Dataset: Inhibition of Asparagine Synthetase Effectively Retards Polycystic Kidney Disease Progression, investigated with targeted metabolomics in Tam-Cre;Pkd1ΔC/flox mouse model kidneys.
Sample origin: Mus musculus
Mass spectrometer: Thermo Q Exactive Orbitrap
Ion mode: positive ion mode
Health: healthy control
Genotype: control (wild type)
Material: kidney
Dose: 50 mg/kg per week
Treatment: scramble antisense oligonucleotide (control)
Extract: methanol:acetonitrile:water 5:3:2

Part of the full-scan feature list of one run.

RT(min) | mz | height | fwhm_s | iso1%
2.03 | 412.306 | 4.1e5 | 1 | 23
2.03 | 731.607 | 3.3e5 | 12 | 59
2.03 | 442.337 | 2.9e5 | 2 | -
2.03 | 317.196 | 2.6e5 | 1 | -
2.03 | 664.455 | 1.8e5 | 4 | 41
2.03 | 227.164 | 1.8e5 | 2 | -
2.03 | 447.293 | 1.5e5 | 2 | -
2.03 | 778.539 | 1.4e5 | 8 | 75
2.03 | 271.227 | 1.0e5 | 10 | -
2.03 | 240.196 | 9.4e4 | 1 | -
2.03 | 125.096 | 8.9e4 | 2 | -
2.03 | 311.222 | 7.8e4 | 6 | -
2.03 | 269.175 | 7.3e4 | 8 | -
2.03 | 856.583 | 6.9e4 | 4 | -
2.04 | 295.227 | 1.4e6 | 2 | 19
2.04 | 88.066 | 4.9e5 | 14 | -
2.04 | 84.286 | 3.0e5 | 14 | -
2.04 | 99.014 | 2.8e5 | 2 | -
2.04 | 84.510 | 2.6e5 | 8 | -
2.04 | 745.594 | 2.5e5 | 12 | -
2.04 | 90.067 | 2.3e5 | 14 | -
2.04 | 213.600 | 2.2e5 | 2 | -
2.04 | 678.471 | 2.0e5 | 5 | 41
2.04 | 832.583 | 1.9e5 | 19 | -
2.04 | 215.188 | 1.7e5 | 1 | -
2.04 | 778.575 | 1.5e5 | 10 | 55
2.04 | 744.556 | 1.5e5 | 12 | -
2.04 | 432.223 | 1.5e5 | 1 | -
2.04 | 443.233 | 1.4e5 | 1 | -
2.04 | 420.311 | 1.1e5 | 1 | -
2.04 | 229.126 | 9.1e4 | 2 | -
2.04 | 725.557 | 7.2e4 | 6 | -
2.04 | 299.110 | 1.2e6 | 2 | 13
2.04 | 353.230 | 8.6e5 | 2 | 17
2.04 | 320.295 | 7.7e5 | 1 | 29
2.04 | 313.237 | 6.2e5 | 2 | 21
2.04 | 228.269 | 4.8e5 | 2 | 20
2.04 | 580.361 | 4.1e5 | 3 | 29
2.04 | 318.300 | 2.7e5 | 2 | -
2.04 | 358.295 | 2.1e5 | 2 | -
2.04 | 437.178 | 1.6e5 | 1 | -
2.04 | 288.641 | 1.5e5 | 2 | -
2.04 | 828.554 | 1.5e5 | 10 | 58
2.04 | 322.186 | 1.3e5 | 1 | -
2.04 | 81.731 | 1.2e5 | 14 | -
2.04 | 418.748 | 8.5e4 | 9 | -
2.04 | 289.158 | 8.2e4 | 2 | -
2.04 | 247.152 | 7.6e4 | 1 | -
2.04 | 774.601 | 6.8e4 | 2 | -
2.05 | 440.337 | 1.1e6 | 1 | 26
2.05 | 302.305 | 9.7e5 | 1 | 19
2.05 | 277.128 | 8.0e5 | 2 | 15
2.05 | 347.222 | 5.6e5 | 1 | 25
2.05 | 427.267 | 3.7e5 | 1 | 28
2.05 | 774.544 | 3.3e5 | 11 | -
2.05 | 124.087 | 3.2e5 | 3 | -
2.05 | 387.274 | 2.3e5 | 2 | -
2.05 | 203.091 | 2.2e5 | 2 | -
2.05 | 157.050 | 2.1e5 | 2 | -
2.05 | 78.175 | 1.4e5 | 9 | -
2.05 | 294.155 | 1.3e5 | 1 | -
2.05 | 84.621 | 1.1e5 | 13 | -
2.05 | 90.179 | 9.9e4 | 14 | -
2.05 | 566.381 | 9.4e4 | 9 | -
2.05 | 706.594 | 9.3e4 | 4 | -
2.05 | 342.373 | 6.7e4 | 3 | -
2.05 | 718.465 | 6.5e4 | 2 | -
2.05 | 835.605 | 7.4e5 | 14 | -
2.05 | 405.285 | 5.5e5 | 1 | 21
2.05 | 81.619 | 2.9e5 | 14 | -
2.05 | 88.178 | 2.5e5 | 14 | -
2.05 | 87.401 | 1.6e5 | 6 | -
2.05 | 356.262 | 1.5e5 | 1 | -
2.05 | 814.633 | 1.5e5 | 14 | 44
2.05 | 790.575 | 1.4e5 | 5 | -
2.05 | 338.177 | 1.2e5 | 3 | -
2.05 | 608.393 | 1.2e5 | 4 | -
2.05 | 84.398 | 1.2e5 | 14 | -
2.05 | 742.575 | 1.1e5 | 5 | 44
2.05 | 224.128 | 1.1e5 | 1 | -
2.05 | 87.177 | 8.9e4 | 14 | -
2.05 | 753.563 | 8.3e4 | 13 | -
2.05 | 87.512 | 7.3e4 | 14 | -
2.06 | 329.316 | 1.7e6 | 1 | 19
2.06 | 819.610 | 7.2e5 | 14 | -
2.06 | 258.279 | 4.2e5 | 1 | -
2.06 | 464.337 | 3.1e5 | 1 | -
2.06 | 703.509 | 1.5e5 | 4 | -
2.06 | 199.169 | 1.4e5 | 3 | -
2.06 | 812.672 | 1.2e5 | 9 | -
2.06 | 268.263 | 1.1e5 | 1 | -
2.06 | 746.570 | 9.4e4 | 13 | -
2.06 | 271.190 | 8.4e4 | 2 | -
2.06 | 228.159 | 8.0e4 | 2 | -
2.06 | 181.086 | 7.2e4 | 1 | -
2.06 | 225.196 | 1.2e5 | 1 | -
2.06 | 157.122 | 7.8e4 | 2 | -
2.07 | 650.439 | 6.1e5 | 4 | -
2.07 | 211.133 | 3.1e5 | 2 | -
2.07 | 149.023 | 2.4e5 | 2 | -
2.07 | 490.353 | 1.9e5 | 1 | -
2.07 | 136.022 | 1.9e5 | 2 | -
2.07 | 223.097 | 1.6e5 | 1 | -
2.07 | 155.107 | 1.3e5 | 2 | -
2.07 | 361.201 | 1.3e5 | 2 | -
2.07 | 269.211 | 1.2e5 | 5 | -
2.07 | 357.301 | 1.0e5 | 7 | -
2.07 | 672.424 | 7.9e4 | 2 | -
2.07 | 214.253 | 1.1e6 | 2 | 17
2.07 | 290.284 | 3.3e5 | 2 | -
2.07 | 297.146 | 2.1e5 | 2 | -
2.07 | 478.329 | 1.7e5 | 2 | -
2.07 | 275.633 | 1.4e5 | 2 | -
2.07 | 671.425 | 9.7e4 | 2 | -
2.07 | 340.357 | 8.6e4 | 3 | -
2.07 | 295.649 | 7.1e4 | 1 | -
2.07 | 655.421 | 7.0e4 | 2 | -
2.07 | 446.327 | 1.7e6 | 1 | 28
2.07 | 69.070 | 7.1e5 | 1 | -
2.07 | 316.660 | 5.3e5 | 3 | 38
2.07 | 523.300 | 4.3e5 | 2 | 48
2.07 | 317.659 | 2.0e5 | 2 | 35
2.07 | 306.152 | 1.9e5 | 2 | 39
2.07 | 497.363 | 1.4e5 | 2 | -
2.07 | 534.295 | 1.4e5 | 1 | -
2.07 | 87.081 | 1.1e5 | 2 | -
2.07 | 131.093 | 7.5e4 | 1 | -
2.07 | 124.336 | 7.2e4 | 1 | -
2.08 | 282.279 | 8.1e5 | 2 | 16
2.08 | 143.143 | 3.2e5 | 1 | -
2.08 | 537.315 | 2.8e5 | 2 | 67
2.08 | 466.352 | 1.7e5 | 1 | -
2.08 | 161.154 | 1.0e5 | 1 | -
2.08 | 128.107 | 7.9e4 | 2 | -
2.08 | 546.353 | 9.0e5 | 3 | 33
2.08 | 250.178 | 3.6e5 | 1 | -
2.08 | 270.316 | 3.5e5 | 1 | -
2.08 | 180.138 | 2.8e5 | 4 | -
2.08 | 651.443 | 2.6e5 | 4 | -
2.08 | 540.366 | 2.4e5 | 2 | -
2.08 | 500.379 | 2.3e5 | 2 | -
2.08 | 193.159 | 1.8e5 | 2 | -
2.08 | 211.169 | 1.6e5 | 3 | -
2.08 | 295.149 | 1.5e5 | 2 | -
2.08 | 349.329 | 1.2e5 | 1 | -
2.08 | 175.148 | 9.8e4 | 2 | -
2.08 | 676.418 | 8.7e4 | 2 | -
2.08 | 313.321 | 6.9e4 | 1 | -
2.08 | 297.648 | 6.5e4 | 2 | -
2.09 | 310.162 | 7.3e5 | 3 | 36
2.09 | 813.619 | 2.4e5 | 12 | -
2.09 | 330.675 | 2.3e5 | 3 | -
2.09 | 374.326 | 2.1e5 | 1 | -
2.09 | 333.242 | 1.4e5 | 1 | -
2.09 | 746.606 | 1.3e5 | 9 | -
2.09 | 332.261 | 1.2e5 | 1 | -
2.09 | 785.653 | 1.1e5 | 11 | -
2.09 | 90.008 | 1.1e5 | 5 | -
2.09 | 505.334 | 1.0e5 | 1 | -
2.09 | 131.094 | 9.0e4 | 1 | -
2.09 | 213.146 | 1.2e6 | 2 | 13
2.09 | 788.615 | 6.7e5 | 14 | -
2.09 | 191.164 | 5.4e5 | 1 | -
2.09 | 338.261 | 2.8e5 | 4 | -
2.09 | 260.222 | 2.2e5 | 2 | -
2.09 | 718.575 | 1.7e5 | 7 | 41
2.09 | 796.620 | 1.4e5 | 9 | 67
2.09 | 115.112 | 1.3e5 | 1 | -
2.09 | 289.649 | 1.2e5 | 1 | -
2.09 | 572.371 | 1.1e5 | 2 | -
2.09 | 284.295 | 1.0e5 | 1 | -
2.09 | 551.331 | 7.8e4 | 1 | -
2.09 | 355.278 | 7.1e4 | 5 | -
2.09 | 155.993 | 6.7e4 | 4 | -
2.09 | 810.653 | 6.6e4 | 6 | -
2.10 | 768.591 | 1.2e6 | 14 | -
2.10 | 272.258 | 1.1e6 | 1 | -
2.10 | 223.064 | 6.3e5 | 1 | -
2.10 | 255.159 | 4.7e5 | 1 | -
2.10 | 409.162 | 3.3e5 | 1 | -
2.10 | 820.619 | 3.0e5 | 14 | -
2.10 | 432.238 | 1.5e5 | 1 | -
2.10 | 87.401 | 1.5e5 | 8 | -
2.10 | 506.360 | 1.3e5 | 4 | -
2.10 | 796.585 | 1.2e5 | 12 | 62
2.10 | 264.268 | 6.9e4 | 1 | -
2.10 | 328.137 | 1.1e6 | 2 | 18
2.10 | 302.284 | 9.3e5 | 2 | 20
2.10 | 240.269 | 9.1e5 | 2 | 21
2.10 | 404.207 | 8.6e5 | 1 | 28
2.10 | 732.554 | 5.6e5 | 15 | -
2.10 | 352.291 | 2.2e5 | 13 | -
2.10 | 221.074 | 1.9e5 | 1 | -
2.10 | 707.542 | 1.7e5 | 5 | -
2.10 | 813.685 | 1.4e5 | 12 | -
2.10 | 574.278 | 1.1e5 | 2 | -
2.10 | 267.123 | 8.6e4 | 1 | -
2.11 | 442.353 | 1.8e6 | 1 | 34
2.11 | 124.087 | 1.3e6 | 2 | -
2.11 | 837.620 | 2.4e5 | 10 | 42
2.11 | 254.175 | 1.7e5 | 1 | -
2.11 | 420.763 | 1.7e5 | 2 | -
2.11 | 752.559 | 1.7e5 | 11 | -
2.11 | 550.277 | 1.2e5 | 3 | -
2.11 | 344.289 | 1.2e5 | 5 | -
2.11 | 568.340 | 1.1e5 | 4 | -
2.11 | 109.065 | 1.1e5 | 2 | -
2.11 | 790.623 | 1.1e5 | 12 | -
2.11 | 445.265 | 8.5e4 | 2 | -
2.11 | 277.201 | 8.0e4 | 4 | -
2.11 | 91.054 | 1.8e6 | 1 | 6
2.11 | 76.075 | 1.2e6 | 2 | -
2.11 | 91.055 | 6.3e5 | 2 | -
2.11 | 313.238 | 4.8e5 | 1 | -
2.11 | 302.306 | 4.5e5 | 1 | -
2.11 | 303.174 | 3.4e5 | 2 | -
2.11 | 282.153 | 3.3e5 | 2 | -
2.11 | 279.094 | 3.2e5 | 1 | -
2.11 | 76.326 | 3.1e5 | 1 | -
2.11 | 76.075 | 2.4e5 | 2 | -
2.11 | 681.495 | 2.2e5 | 4 | 81
2.11 | 151.112 | 2.2e5 | 3 | -
2.11 | 134.097 | 1.7e5 | 1 | -
2.11 | 601.374 | 1.6e5 | 2 | -
2.11 | 135.080 | 1.4e5 | 2 | -
2.11 | 358.277 | 1.2e5 | 1 | -
2.11 | 134.095 | 9.4e4 | 1 | -
2.11 | 757.622 | 8.3e4 | 4 | -
2.11 | 411.758 | 6.7e4 | 4 | -
2.11 | 353.230 | 7.2e5 | 1 | 18
2.11 | 295.227 | 7.0e5 | 1 | -
2.11 | 212.237 | 4.9e5 | 2 | -
2.11 | 305.312 | 3.8e5 | 2 | -
2.11 | 622.408 | 3.6e5 | 4 | 55
2.11 | 415.763 | 1.6e5 | 2 | -
2.11 | 345.227 | 1.1e5 | 2 | -
2.11 | 503.296 | 1.1e5 | 11 | -
2.11 | 153.127 | 9.9e4 | 5 | -
2.11 | 706.594 | 9.6e4 | 3 | -
2.11 | 676.455 | 8.7e4 | 7 | -
2.11 | 814.688 | 8.0e4 | 11 | -
2.12 | 472.342 | 1.6e6 | 1 | 29
2.12 | 206.067 | 1.0e6 | 2 | -
2.12 | 762.591 | 7.1e5 | 14 | -
2.12 | 76.039 | 6.1e5 | 2 | -
2.12 | 87.092 | 5.6e5 | 3 | -
2.12 | 579.361 | 2.8e5 | 1 | -
2.12 | 151.075 | 2.8e5 | 2 | -
2.12 | 100.039 | 2.3e5 | 2 | -
2.12 | 770.602 | 1.8e5 | 13 | 61
2.12 | 175.112 | 1.7e5 | 1 | -
2.12 | 408.257 | 1.6e5 | 3 | -
2.12 | 185.154 | 1.5e5 | 1 | -
2.12 | 559.825 | 1.3e5 | 1 | -
2.12 | 833.587 | 1.2e5 | 17 | -
2.12 | 780.590 | 9.8e4 | 2 | -
2.12 | 165.091 | 9.1e4 | 1 | -
2.12 | 579.863 | 8.9e4 | 2 | -
2.12 | 535.335 | 3.2e5 | 2 | -
2.12 | 573.032 | 2.0e5 | 1 | -
2.12 | 806.569 | 1.9e5 | 14 | 64
2.12 | 557.348 | 1.9e5 | 2 | 101
2.12 | 192.138 | 1.7e5 | 1 | -
2.12 | 534.328 | 1.4e5 | 1 | -
2.12 | 571.035 | 1.2e5 | 1 | -
2.12 | 831.573 | 1.0e5 | 12 | -
2.12 | 791.578 | 9.4e4 | 11 | -
2.12 | 283.190 | 8.8e4 | 2 | -
2.12 | 128.082 | 6.8e4 | 4 | -
2.13 | 513.322 | 3.2e5 | 2 | 78
2.13 | 242.284 | 2.9e5 | 2 | -
2.13 | 821.625 | 2.1e5 | 11 | -
2.13 | 815.700 | 1.7e5 | 12 | 61
2.13 | 450.291 | 1.6e5 | 1 | -
2.13 | 720.554 | 1.2e5 | 11 | -
2.13 | 181.122 | 1.2e5 | 2 | -
2.13 | 772.585 | 1.1e5 | 9 | -
2.13 | 694.465 | 1.0e5 | 3 | -
2.13 | 357.301 | 1.0e5 | 2 | -
2.13 | 860.613 | 8.0e4 | 4 | -
2.13 | 75.100 | 7.9e4 | 2 | -
2.13 | 152.995 | 7.0e4 | 12 | -
2.13 | 834.601 | 1.4e6 | 15 | -
2.13 | 154.990 | 1.1e6 | 15 | -
2.13 | 795.609 | 4.9e5 | 13 | -
2.13 | 809.589 | 4.7e5 | 14 | -
2.13 | 706.538 | 3.2e5 | 12 | -
2.13 | 515.800 | 1.8e5 | 2 | -
2.13 | 817.594 | 1.5e5 | 12 | -
2.13 | 440.358 | 1.1e5 | 1 | -
2.13 | 225.149 | 9.9e4 | 1 | -
2.13 | 429.187 | 8.5e4 | 4 | -
2.14 | 110.522 | 5.6e5 | 14 | -
2.14 | 744.591 | 5.4e5 | 14 | -
2.14 | 766.574 | 5.0e5 | 14 | -
2.14 | 836.616 | 4.6e5 | 14 | -
2.14 | 491.309 | 4.1e5 | 2 | 71
2.14 | 804.554 | 4.0e5 | 15 | 57
2.14 | 814.573 | 3.7e5 | 17 | 48
2.14 | 659.482 | 2.7e5 | 4 | 68
2.14 | 84.510 | 2.5e5 | 3 | -
2.14 | 471.774 | 2.0e5 | 2 | -
2.14 | 558.421 | 1.9e5 | 2 | -
2.14 | 737.579 | 1.4e5 | 11 | -
2.14 | 563.377 | 1.4e5 | 1 | -
2.14 | 493.786 | 1.3e5 | 2 | -
2.14 | 757.556 | 1.2e5 | 18 | -
2.14 | 779.578 | 7.9e4 | 5 | -
2.14 | 431.207 | 7.7e4 | 2 | -
2.14 | 774.601 | 7.6e4 | 5 | -
2.14 | 550.387 | 7.5e4 | 5 | -
2.14 | 397.324 | 6.9e4 | 3 | -
2.14 | 812.545 | 6.6e4 | 4 | -
2.14 | 299.183 | 8.6e5 | 1 | 15
2.14 | 178.123 | 8.3e5 | 1 | -
2.14 | 277.201 | 5.7e5 | 1 | -
2.14 | 171.138 | 5.6e5 | 2 | -
2.14 | 311.185 | 5.6e5 | 1 | -
2.14 | 327.008 | 4.7e5 | 1 | -
2.14 | 294.228 | 4.4e5 | 2 | -
2.14 | 329.005 | 4.1e5 | 2 | -
2.14 | 469.296 | 3.6e5 | 2 | 52
2.14 | 468.368 | 2.6e5 | 2 | 24
2.14 | 331.002 | 1.6e5 | 1 | -
2.14 | 447.283 | 1.4e5 | 1 | 53
2.14 | 763.595 | 1.3e5 | 11 | -
2.14 | 449.760 | 8.3e4 | 2 | 82
2.14 | 815.636 | 7.3e4 | 5 | -
2.14 | 169.122 | 6.5e4 | 3 | -
2.15 | 198.185 | 7.1e5 | 1 | -
2.15 | 194.154 | 6.7e5 | 2 | 14
2.15 | 225.196 | 3.5e5 | 1 | -
2.15 | 816.591 | 2.8e5 | 13 | -
2.15 | 419.756 | 1.2e5 | 6 | -
2.15 | 322.259 | 9.3e4 | 3 | -
2.15 | 405.239 | 7.2e4 | 8 | -
2.15 | 530.390 | 6.9e4 | 1 | -
2.15 | 156.991 | 6.7e4 | 2 | -
2.15 | 403.139 | 6.6e4 | 1 | -
2.15 | 387.193 | 1.7e6 | 1 | 22
2.15 | 393.286 | 8.1e5 | 1 | 20
2.15 | 789.621 | 3.3e5 | 15 | -
2.15 | 376.259 | 3.3e5 | 1 | 33
2.15 | 348.326 | 3.1e5 | 2 | -
2.15 | 767.578 | 2.8e5 | 8 | -
2.15 | 398.241 | 2.7e5 | 1 | -
2.15 | 733.558 | 2.6e5 | 15 | -
2.15 | 84.510 | 2.4e5 | 4 | -
2.15 | 288.641 | 2.4e5 | 3 | 29
2.15 | 830.570 | 2.4e5 | 12 | -
2.15 | 409.175 | 2.3e5 | 1 | -
2.15 | 832.505 | 2.0e5 | 2 | 39
2.15 | 404.220 | 2.0e5 | 1 | -
2.15 | 500.277 | 1.6e5 | 1 | -
2.15 | 384.322 | 1.5e5 | 1 | -
2.15 | 796.620 | 1.1e5 | 4 | -
2.15 | 334.311 | 1.0e5 | 1 | -
2.15 | 548.371 | 8.7e4 | 2 | -
2.15 | 424.761 | 6.9e4 | 2 | -
2.16 | 474.358 | 7.5e5 | 1 | 27
2.16 | 386.326 | 6.0e5 | 2 | 22
2.16 | 266.284 | 3.3e5 | 2 | 26
2.16 | 594.377 | 2.9e5 | 4 | 31
2.16 | 788.479 | 2.8e5 | 1 | 37
2.16 | 544.338 | 2.7e5 | 3 | 27
2.16 | 199.181 | 1.3e5 | 9 | -
2.16 | 106.086 | 8.1e4 | 1 | -
2.16 | 661.959 | 7.9e4 | 5 | 64
2.16 | 77.999 | 7.5e4 | 2 | -
2.16 | 209.154 | 6.6e4 | 3 | -
2.16 | 458.254 | 4.3e5 | 1 | 28
2.16 | 460.269 | 4.1e5 | 1 | 25
2.16 | 838.547 | 3.1e5 | 1 | 62
2.16 | 744.453 | 3.0e5 | 1 | 39
2.16 | 151.112 | 1.8e5 | 2 | -
2.16 | 127.112 | 1.0e5 | 2 | -
2.16 | 421.265 | 8.1e4 | 2 | -
2.16 | 453.167 | 8.1e4 | 1 | -
2.16 | 235.133 | 7.9e4 | 1 | -
2.16 | 705.383 | 7.3e4 | 1 | -
2.16 | 420.258 | 6.6e4 | 8 | -
2.16 | 432.238 | 1.8e6 | 1 | 27
2.16 | 437.193 | 5.2e5 | 1 | 30
2.16 | 494.254 | 3.8e5 | 1 | 29
2.16 | 177.055 | 3.6e5 | 1 | -
2.16 | 149.023 | 3.0e5 | 1 | -
2.16 | 700.427 | 2.8e5 | 2 | 41
2.16 | 223.097 | 2.2e5 | 1 | -
2.16 | 249.206 | 1.5e5 | 1 | -
2.16 | 177.127 | 1.3e5 | 2 | -
2.16 | 594.321 | 1.1e5 | 1 | -
2.16 | 281.138 | 1.1e5 | 1 | -
2.16 | 211.169 | 6.5e4 | 1 | -
2.17 | 656.401 | 3.0e5 | 1 | 35
2.17 | 295.190 | 1.8e5 | 1 | -
2.17 | 271.188 | 1.5e5 | 1 | -
2.17 | 255.195 | 1.0e5 | 1 | -
2.17 | 612.374 | 2.4e5 | 1 | 43
2.17 | 331.227 | 1.2e5 | 1 | -
2.17 | 297.243 | 1.2e5 | 8 | -
